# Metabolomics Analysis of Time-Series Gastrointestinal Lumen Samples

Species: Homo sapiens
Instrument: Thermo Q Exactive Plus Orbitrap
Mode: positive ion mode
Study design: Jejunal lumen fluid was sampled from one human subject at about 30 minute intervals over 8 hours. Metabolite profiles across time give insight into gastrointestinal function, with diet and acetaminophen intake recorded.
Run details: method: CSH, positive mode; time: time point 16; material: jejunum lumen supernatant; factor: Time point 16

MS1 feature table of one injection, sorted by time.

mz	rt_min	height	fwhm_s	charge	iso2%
786.5338	3.72	3.5e5	3	-	-
312.3274	3.72	2.8e5	3	1	-
808.5163	3.72	2.6e5	3	1	-
214.1131	3.72	2.0e5	14	-	-
214.0647	3.72	1.8e5	5	-	-
464.2848	3.72	1.6e5	3	-	-
624.4496	3.73	5.1e5	3	1	-
196.1620	3.73	1.3e5	5	-	-
214.1095	3.73	3.4e5	6	-	-
214.0679	3.73	2.6e5	7	-	-
651.3869	3.73	1.6e5	3	-	-
576.4199	3.74	3.0e5	2	1	-
506.3414	3.74	1.4e5	2	-	-
459.3039	3.75	7.0e5	3	1	-
489.3147	3.75	3.3e5	3	1	-
140.0687	3.75	3.2e5	4	-	-
590.4352	3.75	2.4e5	3	-	-
534.3728	3.75	2.3e5	2	-	-
441.3743	3.75	1.6e5	2	-	-
481.2861	3.75	1.5e5	3	-	-
197.1682	3.75	1.3e5	27	-	-
382.3806	3.76	6.9e5	3	1	-
236.1686	3.76	6.0e5	3	-	-
321.3164	3.76	4.0e5	2	-	-
320.2574	3.76	3.0e5	7	-	-
376.2993	3.76	2.3e5	4	-	-
336.2522	3.76	2.3e5	3	-	-
396.3965	3.76	1.9e5	3	-	-
210.1109	3.76	1.7e5	2	-	-
167.1549	3.76	1.6e5	39	-	-
755.5631	3.76	1.4e5	2	-	-
391.2561	3.76	1.4e5	5	-	-
334.2367	3.76	1.2e5	4	-	-
393.2913	3.76	7.0e5	18	1	-
425.4481	3.76	4.9e5	3	1	-
702.2163	3.76	4.0e5	2	-	-
355.3695	3.76	2.0e5	2	-	-
196.1809	3.76	1.7e5	7	-	-
439.4637	3.77	4.4e5	3	1	-
703.2174	3.77	3.0e5	3	1	-
